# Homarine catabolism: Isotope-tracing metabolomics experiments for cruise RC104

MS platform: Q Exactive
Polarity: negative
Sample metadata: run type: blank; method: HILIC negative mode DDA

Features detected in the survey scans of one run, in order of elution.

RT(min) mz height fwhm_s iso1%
13.71 92.024 6.9e4 13 -
13.71 346.877 3.7e4 113 -
13.71 61.002 1.5e4 34 -
13.71 135.055 1.4e4 27 -
13.71 222.911 1.3e4 43 -
13.73 388.834 1.7e4 46 -
13.73 136.862 1.7e4 7 -
13.73 187.062 1.6e4 29 -
13.73 278.881 1.5e4 28 -
13.75 94.992 5.6e4 17 -
13.75 212.017 4.2e4 88 -
13.75 256.911 2.9e4 46 -
13.75 238.907 1.7e4 76 -
13.75 304.920 1.7e4 121 -
13.75 221.154 1.4e4 13 -
13.77 65.013 6.6e4 9 -
13.77 110.035 4.2e4 17 -
13.77 162.066 2.6e4 34 -
13.77 252.892 2.6e4 31 -
13.77 137.034 2.6e4 35 -
13.77 261.891 2.2e4 35 -
13.77 328.879 2.1e4 55 -
13.77 93.008 2.0e4 55 -
13.77 65.997 1.6e4 22 -
13.77 61.002 1.6e4 10 -
13.77 94.028 1.3e4 16 -
13.79 61.115 7.4e4 8 -
13.79 190.918 7.3e4 167 -
13.79 131.035 5.0e4 14 -
13.79 118.040 4.9e4 14 -
13.79 172.916 3.0e4 56 -
13.79 282.869 1.5e4 17 -
13.79 133.040 1.4e4 24 -
13.79 119.024 1.3e4 29 -
13.81 136.862 2.0e4 25 -
13.81 291.868 1.6e4 46 -
13.81 262.903 1.5e4 79 -
13.81 211.786 1.4e4 77 -
13.81 303.876 1.3e4 14 -
13.84 149.962 3.4e4 175 -
13.88 256.946 1.5e4 33 -
13.90 232.895 2.4e4 38 -
13.93 244.903 4.1e4 51 -
13.93 288.886 1.9e4 51 -
13.93 198.078 1.7e4 8 -
13.93 362.855 1.5e4 20 -
13.95 145.051 8.1e4 7 -
13.95 133.051 3.8e4 12 -
13.95 108.019 2.6e4 5 -
13.95 177.077 2.1e4 8 -
13.95 235.904 2.0e4 16 -
13.95 240.946 1.3e4 21 -
13.97 162.959 7.2e4 101 -
13.97 133.984 3.2e4 38 -
13.97 61.036 1.6e4 17 -
13.97 207.952 1.3e4 8 -
13.99 122.966 7.3e4 176 -
13.99 164.938 7.0e4 126 -
13.99 172.976 5.9e4 183 -
13.99 150.066 4.1e4 29 -
13.99 101.034 2.5e4 51 -
13.99 265.910 2.1e4 13 -
13.99 236.914 2.0e4 32 -
13.99 152.045 1.5e4 8 -
14.01 61.115 2.4e4 11 -
14.01 196.935 2.3e4 37 -
14.01 356.858 1.5e4 13 49
14.01 394.851 1.3e4 24 -
14.01 396.830 1.3e4 8 -
14.04 262.907 5.8e4 117 -
14.04 246.929 5.5e4 117 -
14.04 327.863 3.0e4 17 -
14.04 92.966 1.9e4 8 -
14.04 283.880 1.9e4 14 -
14.04 212.123 1.8e4 65 -
14.04 212.028 1.6e4 14 -
14.04 282.903 1.6e4 67 -
14.04 138.018 1.5e4 71 -
14.04 274.922 1.4e4 13 -
14.04 105.988 1.3e4 44 -
14.04 118.003 1.3e4 24 -
14.04 239.140 1.3e4 17 -
14.04 345.861 1.3e4 11 -
14.06 296.883 2.0e4 93 -
14.06 61.008 1.5e4 12 -
14.06 190.951 1.4e4 42 -
14.06 61.003 1.2e4 17 -
14.08 121.028 2.9e4 12 -
14.08 273.925 1.5e4 47 -
14.08 330.871 1.2e4 29 -
14.08 206.937 1.2e4 63 -
14.10 322.862 3.2e4 78 -
14.10 142.980 2.0e4 25 -
14.10 96.984 1.5e4 13 -
14.10 157.011 1.4e4 19 -
14.10 255.900 1.4e4 33 -
14.10 212.237 1.2e4 10 -
14.12 145.051 6.4e4 5 -
14.12 163.062 3.6e4 21 -
14.12 146.071 2.0e4 18 -
